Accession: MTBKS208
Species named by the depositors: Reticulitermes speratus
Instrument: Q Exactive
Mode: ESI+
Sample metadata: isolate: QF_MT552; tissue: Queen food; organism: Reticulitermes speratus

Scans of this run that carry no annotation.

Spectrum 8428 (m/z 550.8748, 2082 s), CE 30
| m/z | intensidad |
| ---: | ---: |
| 99.0446 | 672 |
| 205.0557 | 760 |
| 208.0506 | 812 |
| 239.0967 | 999 |
| 265.0280 | 686 |
| 422.8052 | 945 |
| 438.2750 | 742 |
| 516.6994 | 751 |

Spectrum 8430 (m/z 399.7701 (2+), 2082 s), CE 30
| m/z | intensidad |
| ---: | ---: |
| 55.7286 | 168 |
| 56.9560 | 152 |
| 58.0537 | 172 |
| 91.5906 | 758 |
| 97.2324 | 181 |
| 109.1017 | 264 |
| 110.2819 | 194 |
| 110.3666 | 203 |
| 114.0916 | 999 |
| 134.2861 | 216 |
| 147.0663 | 204 |
| 178.1131 | 190 |
| 194.5498 | 211 |
| 226.9643 | 258 |
| 335.0674 | 216 |
| 478.3280 | 319 |
| 504.3424 | 381 |
| 780.2830 | 226 |

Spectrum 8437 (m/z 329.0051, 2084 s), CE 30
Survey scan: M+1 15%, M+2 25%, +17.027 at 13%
| m/z | intensidad |
| ---: | ---: |
| 98.9848 | 999 |
| 116.9956 | 31 |
| 159.0423 | 54 |
| 174.9925 | 88 |
| 176.9896 | 36 |
| 184.9700 | 58 |

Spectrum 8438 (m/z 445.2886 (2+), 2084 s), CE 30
| m/z | intensidad |
| ---: | ---: |
| 63.6925 | 51 |
| 69.0707 | 68 |
| 71.0863 | 104 |
| 73.0290 | 92 |
| 80.0553 | 85 |
| 83.7405 | 70 |
| 87.0448 | 122 |
| 89.0606 | 999 |
| 89.9674 | 63 |
| 91.5909 | 269 |
| 91.7029 | 58 |
| 97.0653 | 93 |
| 102.0683 | 125 |
| 120.0525 | 70 |
| 120.2836 | 64 |
| 124.0809 | 118 |
| 133.0863 | 957 |
| 139.1121 | 94 |
| 145.3059 | 66 |
| 167.0563 | 104 |
| 177.1129 | 275 |
| 203.1282 | 418 |
| 204.1324 | 84 |
| 221.1407 | 105 |
| 359.0294 | 102 |
| 599.1104 | 106 |
| 844.3888 | 89 |
| 886.1812 | 87 |

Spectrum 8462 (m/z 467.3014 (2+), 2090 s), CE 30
| m/z | intensidad |
| ---: | ---: |
| 67.0349 | 40 |
| 73.0292 | 88 |
| 73.0653 | 50 |
| 80.0555 | 60 |
| 87.0448 | 124 |
| 89.0605 | 999 |
| 91.5938 | 100 |
| 93.4255 | 36 |
| 94.8162 | 38 |
| 102.0684 | 142 |
| 107.0709 | 53 |
| 113.0599 | 37 |
| 124.0815 | 75 |
| 126.2167 | 43 |
| 131.0708 | 70 |
| 133.0862 | 768 |
| 134.0897 | 59 |
| 137.9471 | 39 |
| 141.0172 | 43 |
| 146.0939 | 45 |
| 155.0988 | 92 |
| 168.1074 | 38 |
| 174.0240 | 37 |
| 177.1128 | 299 |
| 199.1262 | 90 |
| 221.1385 | 84 |
| 252.6019 | 42 |
| 283.1763 | 60 |
| 306.3663 | 42 |
| 339.4523 | 37 |
| 344.2223 | 43 |
| 371.4526 | 37 |
| 421.9580 | 45 |
| 584.3970 | 44 |
| 602.5924 | 45 |
| 635.2830 | 45 |

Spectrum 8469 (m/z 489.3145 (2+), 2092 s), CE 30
| m/z | intensidad |
| ---: | ---: |
| 80.0553 | 127 |
| 87.0450 | 160 |
| 89.0606 | 999 |
| 94.7575 | 67 |
| 108.3844 | 82 |
| 119.7452 | 86 |
| 124.0805 | 100 |
| 133.0863 | 702 |
| 134.0893 | 108 |
| 155.0996 | 113 |
| 177.1125 | 357 |
| 192.4425 | 90 |
| 261.7116 | 80 |
| 266.7303 | 98 |
| 356.5463 | 86 |
| 475.9915 | 82 |
| 717.2308 | 97 |
| 751.6025 | 96 |
| 901.7742 | 92 |

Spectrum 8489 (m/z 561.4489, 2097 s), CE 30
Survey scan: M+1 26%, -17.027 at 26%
| m/z | intensidad |
| ---: | ---: |
| 89.9077 | 594 |
| 91.8788 | 675 |
| 202.0992 | 630 |
| 355.6866 | 779 |
| 413.6790 | 693 |
| 561.4454 | 999 |

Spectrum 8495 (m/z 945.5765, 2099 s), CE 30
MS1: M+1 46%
| m/z | intensidad |
| ---: | ---: |
| 67.0556 | 68 |
| 86.0973 | 418 |
| 90.8923 | 66 |
| 104.1076 | 215 |
| 150.9627 | 86 |
| 184.0740 | 263 |
| 193.2468 | 77 |
| 249.8501 | 98 |
| 301.0019 | 999 |
| 302.0045 | 82 |
| 343.0479 | 183 |
| 443.2767 | 85 |
| 504.3440 | 828 |
| 505.3508 | 142 |
| 735.9457 | 98 |

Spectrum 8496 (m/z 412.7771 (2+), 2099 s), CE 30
| m/z | intensidad |
| ---: | ---: |
| 59.8508 | 115 |
| 63.9450 | 112 |
| 65.4741 | 121 |
| 71.8757 | 123 |
| 72.4752 | 119 |
| 73.9149 | 171 |
| 78.5079 | 115 |
| 79.6758 | 124 |
| 86.0971 | 231 |
| 91.5938 | 999 |
| 95.3093 | 146 |
| 104.8445 | 128 |
| 120.4713 | 120 |
| 128.4730 | 172 |
| 180.6029 | 170 |
| 321.2106 | 268 |
| 323.6368 | 155 |
| 339.2209 | 779 |
| 340.2234 | 164 |
| 437.7015 | 201 |
| 504.3438 | 679 |
| 639.0260 | 159 |
| 639.7290 | 178 |

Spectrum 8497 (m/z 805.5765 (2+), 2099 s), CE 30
| m/z | intensidad |
| ---: | ---: |
| 124.9997 | 60 |
| 138.0612 | 25 |
| 140.3960 | 28 |
| 162.9556 | 77 |
| 163.0153 | 41 |
| 184.0736 | 896 |
| 195.5417 | 44 |
| 230.6647 | 36 |
| 245.4233 | 34 |
| 248.7780 | 37 |
| 263.2364 | 35 |
| 273.5715 | 32 |
| 347.2328 | 40 |
| 445.2702 | 100 |
| 474.8922 | 49 |
| 504.2780 | 57 |
| 504.3452 | 999 |
| 505.3463 | 245 |
| 544.3049 | 60 |
| 555.3713 | 47 |
| 603.5391 | 147 |
| 641.9894 | 50 |
| 765.4846 | 176 |
| 766.4933 | 63 |
| 767.4904 | 65 |
| 824.5497 | 305 |
| 825.5575 | 169 |
| 1107.8074 | 65 |
| 1334.6084 | 60 |

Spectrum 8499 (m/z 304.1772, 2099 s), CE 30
| m/z | intensidad |
| ---: | ---: |
| 69.0707 | 257 |
| 71.0500 | 20 |
| 111.1174 | 999 |
| 112.1208 | 81 |
| 199.1696 | 70 |

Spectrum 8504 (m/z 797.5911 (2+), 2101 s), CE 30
| m/z | intensidad |
| ---: | ---: |
| 124.9999 | 45 |
| 146.9820 | 177 |
| 184.0736 | 999 |
| 185.0774 | 52 |
| 445.2714 | 34 |
| 504.3456 | 322 |
| 505.3488 | 98 |
| 506.3567 | 24 |
| 603.5377 | 76 |
| 604.5443 | 33 |
| 625.5181 | 161 |
| 626.5204 | 92 |
| 749.5101 | 99 |
| 750.5134 | 45 |
| 786.5971 | 33 |
| 787.6140 | 21 |
| 808.5777 | 121 |
| 809.5881 | 59 |
| 810.5884 | 22 |
